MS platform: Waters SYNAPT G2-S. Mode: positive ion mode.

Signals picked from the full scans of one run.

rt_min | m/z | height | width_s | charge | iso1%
4.36 | 214.137 | 2.0e2 | 3 | - | -
4.36 | 179.059 | 1.4e2 | 7 | - | -
4.36 | 93.967 | 1.3e2 | 7 | - | -
4.36 | 130.058 | 9.4e1 | 5 | - | -
4.37 | 100.925 | 1.5e2 | 11 | - | -
4.37 | 296.906 | 1.1e2 | 4 | - | -
4.37 | 110.002 | 1.0e2 | 13 | - | -
4.38 | 98.964 | 1.8e2 | 11 | - | -
4.38 | 140.991 | 1.8e2 | 3 | - | -
4.38 | 162.932 | 1.2e2 | 8 | - | -
4.38 | 197.126 | 1.0e2 | 5 | - | -
4.39 | 134.936 | 2.6e2 | 5 | - | -
4.39 | 179.984 | 1.8e2 | 5 | - | -
4.39 | 179.912 | 1.0e2 | 5 | - | -
4.43 | 125.980 | 2.4e2 | 13 | - | -
4.43 | 193.928 | 1.8e2 | 7 | - | -
4.43 | 168.008 | 7.0e1 | 4 | - | -
4.44 | 195.905 | 2.7e2 | 4 | - | -
4.44 | 138.957 | 1.6e2 | 8 | - | -
4.44 | 184.992 | 1.1e2 | 5 | - | -
4.44 | 127.949 | 1.1e2 | 5 | - | -
4.44 | 122.089 | 1.1e2 | 6 | - | -
4.44 | 140.961 | 2.7e2 | 13 | - | -
4.44 | 268.909 | 2.3e2 | 11 | - | -
4.44 | 138.965 | 1.3e2 | 9 | - | -
4.44 | 166.954 | 1.3e2 | 5 | - | -
4.45 | 111.961 | 3.2e2 | 2 | - | -
4.45 | 140.996 | 1.9e2 | 5 | - | -
4.45 | 236.938 | 1.4e2 | 6 | - | -
4.45 | 177.943 | 1.3e2 | 2 | - | -
4.45 | 195.117 | 9.8e1 | 6 | - | -
4.46 | 126.965 | 3.3e2 | 6 | - | -
4.46 | 142.959 | 2.5e2 | 2 | - | -
4.46 | 114.956 | 1.6e2 | 3 | - | -
4.46 | 138.984 | 1.5e2 | 12 | - | -
4.46 | 99.963 | 1.4e2 | 4 | - | -
4.46 | 281.100 | 1.2e2 | 3 | - | -
4.46 | 384.271 | 1.0e2 | 9 | - | -
4.47 | 116.969 | 2.9e2 | 2 | - | -
4.47 | 209.923 | 2.6e2 | 7 | - | -
4.47 | 223.905 | 1.4e2 | 6 | - | -
4.47 | 131.074 | 1.1e2 | 3 | - | -
4.47 | 301.073 | 3.4e2 | 9 | - | -
4.47 | 312.327 | 2.3e2 | 3 | - | -
4.47 | 154.976 | 2.2e2 | 4 | - | -
4.47 | 192.935 | 1.7e2 | 19 | - | -
4.47 | 143.953 | 1.5e2 | 3 | - | -
4.47 | 111.085 | 1.1e2 | 3 | - | -
4.48 | 94.958 | 2.4e2 | 2 | - | -
4.48 | 130.058 | 1.4e2 | 5 | - | -
4.49 | 209.977 | 1.8e2 | 3 | - | -
4.49 | 103.948 | 9.3e1 | 15 | - | -
4.49 | 101.957 | 9.2e1 | 4 | - | -
4.49 | 183.109 | 4.2e2 | 2 | - | -
4.49 | 95.966 | 3.1e2 | 3 | - | -
4.49 | 222.958 | 1.4e2 | 1 | - | -
4.49 | 112.960 | 1.3e2 | 9 | - | -
4.49 | 124.951 | 1.2e2 | 3 | - | -
4.49 | 131.997 | 8.9e1 | 3 | - | -
4.50 | 157.078 | 2.5e2 | 3 | - | -
4.50 | 181.103 | 2.1e2 | 2 | - | -
4.50 | 280.869 | 1.1e2 | 5 | - | -
4.51 | 192.944 | 3.0e2 | 5 | - | -
4.51 | 174.124 | 1.3e2 | 4 | - | -
4.51 | 115.957 | 8.4e1 | 6 | - | -
4.52 | 92.959 | 2.6e2 | 2 | - | -
4.52 | 88.975 | 1.3e2 | 6 | - | -
4.52 | 204.114 | 1.0e2 | 7 | - | -
4.52 | 158.956 | 8.7e1 | 3 | - | -
4.53 | 171.143 | 3.7e2 | 4 | - | -
4.53 | 139.957 | 1.7e2 | 4 | - | -
4.53 | 124.949 | 1.6e2 | 4 | - | -
4.53 | 136.925 | 2.7e2 | 6 | - | -
4.53 | 429.245 | 2.2e2 | 5 | - | -
4.53 | 111.961 | 2.2e2 | 4 | - | -
4.53 | 162.932 | 1.3e2 | 3 | - | -
4.54 | 149.017 | 3.3e2 | 2 | - | -
4.54 | 127.972 | 2.0e2 | 8 | - | -
4.54 | 151.916 | 1.8e2 | 8 | - | -
4.54 | 99.961 | 1.2e2 | 5 | - | -
4.54 | 239.173 | 6.1e1 | 3 | - | -
4.54 | 92.993 | 5.5e1 | 5 | - | -
4.55 | 219.053 | 2.9e2 | 3 | - | -
4.55 | 166.952 | 1.5e2 | 7 | - | -
4.55 | 138.980 | 1.4e2 | 3 | - | -
4.56 | 104.002 | 3.7e2 | 16 | - | -
4.56 | 156.036 | 4.1e2 | 6 | - | -
4.56 | 100.950 | 3.1e2 | 3 | - | -
4.56 | 197.124 | 2.5e2 | 5 | - | -
4.56 | 127.949 | 1.9e2 | 5 | - | -
4.56 | 94.958 | 1.9e2 | 6 | - | -
4.57 | 199.176 | 2.1e2 | 11 | - | -
4.57 | 78.977 | 1.2e2 | 4 | - | -
4.58 | 281.098 | 1.4e2 | 3 | - | -
4.58 | 156.955 | 1.4e2 | 7 | - | -
4.58 | 112.949 | 1.3e2 | 4 | - | -
4.59 | 184.988 | 2.4e2 | 7 | - | -
4.59 | 82.007 | 1.5e2 | 6 | - | -
4.59 | 114.965 | 1.2e2 | 6 | - | -
4.60 | 301.076 | 3.0e2 | 26 | - | -
4.60 | 163.034 | 1.7e2 | 8 | - | -
4.63 | 200.141 | 4.5e2 | 24 | - | -
4.63 | 122.053 | 2.1e2 | 7 | - | -
4.63 | 130.960 | 2.1e2 | 15 | - | -
4.63 | 99.962 | 1.7e2 | 10 | - | -
4.63 | 105.026 | 1.4e2 | 7 | - | -
4.63 | 172.973 | 1.2e2 | 5 | - | -
4.63 | 262.859 | 1.2e2 | 8 | - | -
4.63 | 223.903 | 7.2e1 | 5 | - | -
4.65 | 190.929 | 2.9e2 | 18 | - | -
4.65 | 131.923 | 2.6e2 | 6 | - | -
4.65 | 171.146 | 2.5e2 | 6 | - | -
4.65 | 126.966 | 2.4e2 | 12 | - | -
4.65 | 181.928 | 2.2e2 | 8 | - | -
4.65 | 195.115 | 2.0e2 | 10 | - | -
4.65 | 114.960 | 1.6e2 | 8 | - | -
4.65 | 109.962 | 1.2e2 | 6 | - | -
4.66 | 100.925 | 1.6e2 | 11 | - | -
4.66 | 184.881 | 1.5e2 | 8 | - | -
4.66 | 111.084 | 1.3e2 | 4 | - | -
4.66 | 103.949 | 1.2e2 | 7 | - | -
4.66 | 214.916 | 2.6e2 | 4 | - | -
4.66 | 111.961 | 2.1e2 | 8 | - | -
4.67 | 192.155 | 4.1e2 | 11 | - | -
4.67 | 102.006 | 4.0e2 | 6 | - | -
4.67 | 312.328 | 3.0e2 | 6 | - | -
4.67 | 133.920 | 1.0e2 | 8 | - | -
4.67 | 182.131 | 9.1e1 | 3 | - | -
4.68 | 178.116 | 1.1e2 | 12 | - | -
4.68 | 293.108 | 9.8e1 | 4 | - | -
4.69 | 383.262 | 1.9e2 | 3 | - | -
4.69 | 151.917 | 1.5e2 | 6 | - | -
4.69 | 429.250 | 1.0e2 | 3 | - | -
4.69 | 218.924 | 9.2e1 | 4 | - | -
4.69 | 140.061 | 1.8e2 | 8 | - | -
4.69 | 229.134 | 1.3e2 | 2 | - | -
4.69 | 89.064 | 1.2e2 | 3 | - | -
4.69 | 88.975 | 1.1e2 | 4 | - | -
4.70 | 170.091 | 1.8e2 | 8 | - | -
4.71 | 183.108 | 3.3e2 | 6 | - | -
4.71 | 93.966 | 1.1e2 | 4 | - | -
4.71 | 208.940 | 9.2e1 | 8 | - | -
4.72 | 197.125 | 2.8e2 | 4 | - | -
4.72 | 181.926 | 1.6e2 | 6 | - | -
4.72 | 192.141 | 1.5e2 | 7 | - | -
4.73 | 124.949 | 1.8e2 | 15 | - | -
4.73 | 201.883 | 1.5e2 | 4 | - | -
4.73 | 112.964 | 1.3e2 | 9 | - | -
4.73 | 143.951 | 1.3e2 | 2 | - | -
4.73 | 312.323 | 9.6e1 | 4 | - | -
4.74 | 98.964 | 1.7e2 | 5 | - | -
4.74 | 140.996 | 1.7e2 | 5 | - | -
4.74 | 179.102 | 9.6e1 | 3 | - | -
4.74 | 195.907 | 3.2e2 | 3 | - | -
4.74 | 233.075 | 2.6e2 | 4 | - | -
4.74 | 268.909 | 2.1e2 | 17 | - | -
4.74 | 209.924 | 2.1e2 | 20 | - | -
4.74 | 177.124 | 1.7e2 | 4 | - | -
4.74 | 280.873 | 1.4e2 | 2 | - | -
4.74 | 193.925 | 1.2e2 | 6 | - | -
4.75 | 181.103 | 2.2e2 | 12 | - | -
4.75 | 152.974 | 1.8e2 | 3 | - | -
4.75 | 130.001 | 1.6e2 | 9 | - | -
4.75 | 116.968 | 1.5e2 | 6 | - | -
4.76 | 191.936 | 3.9e2 | 5 | - | -
4.76 | 140.958 | 2.7e2 | 7 | - | -
4.76 | 141.977 | 2.3e2 | 3 | - | -
4.76 | 161.091 | 1.9e2 | 4 | - | -
4.76 | 145.029 | 1.5e2 | 8 | - | -
4.76 | 184.881 | 1.0e2 | 7 | - | -
4.76 | 131.946 | 8.4e1 | 5 | - | -
4.77 | 141.930 | 1.4e2 | 4 | - | -
4.78 | 181.929 | 2.2e2 | 9 | - | -
4.78 | 192.940 | 1.8e2 | 5 | - | -
4.78 | 218.106 | 1.7e2 | 7 | - | -
4.78 | 151.915 | 1.6e2 | 5 | - | -
4.78 | 317.051 | 8.8e1 | 6 | - | -
4.79 | 98.955 | 2.7e2 | 4 | - | -
4.79 | 118.080 | 2.2e2 | 5 | - | -
4.79 | 229.138 | 1.6e2 | 13 | - | -
4.79 | 413.272 | 1.5e2 | 13 | - | -
4.80 | 284.237 | 2.2e2 | 7 | - | -
4.80 | 192.135 | 1.5e2 | 8 | - | -
4.80 | 122.090 | 1.5e2 | 6 | - | -
4.80 | 105.026 | 1.4e2 | 7 | - | -
4.80 | 136.924 | 2.4e2 | 5 | - | -
4.80 | 157.997 | 1.5e2 | 11 | - | -
4.80 | 89.933 | 1.1e2 | 11 | - | -
4.80 | 144.985 | 9.2e1 | 6 | - | -
4.81 | 190.931 | 2.5e2 | 8 | - | -
4.85 | 284.295 | 1.3e2 | 10 | - | -
4.85 | 92.959 | 1.2e2 | 11 | - | -
4.85 | 172.971 | 1.1e2 | 6 | - | -
4.85 | 137.957 | 2.8e2 | 5 | - | -
4.85 | 126.966 | 2.4e2 | 11 | - | -
4.85 | 139.955 | 1.7e2 | 3 | - | -
4.85 | 111.085 | 1.4e2 | 8 | - | -
4.86 | 192.945 | 3.5e2 | 1 | - | -
4.86 | 100.950 | 2.4e2 | 3 | - | -
4.86 | 172.129 | 1.7e2 | 10 | - | -
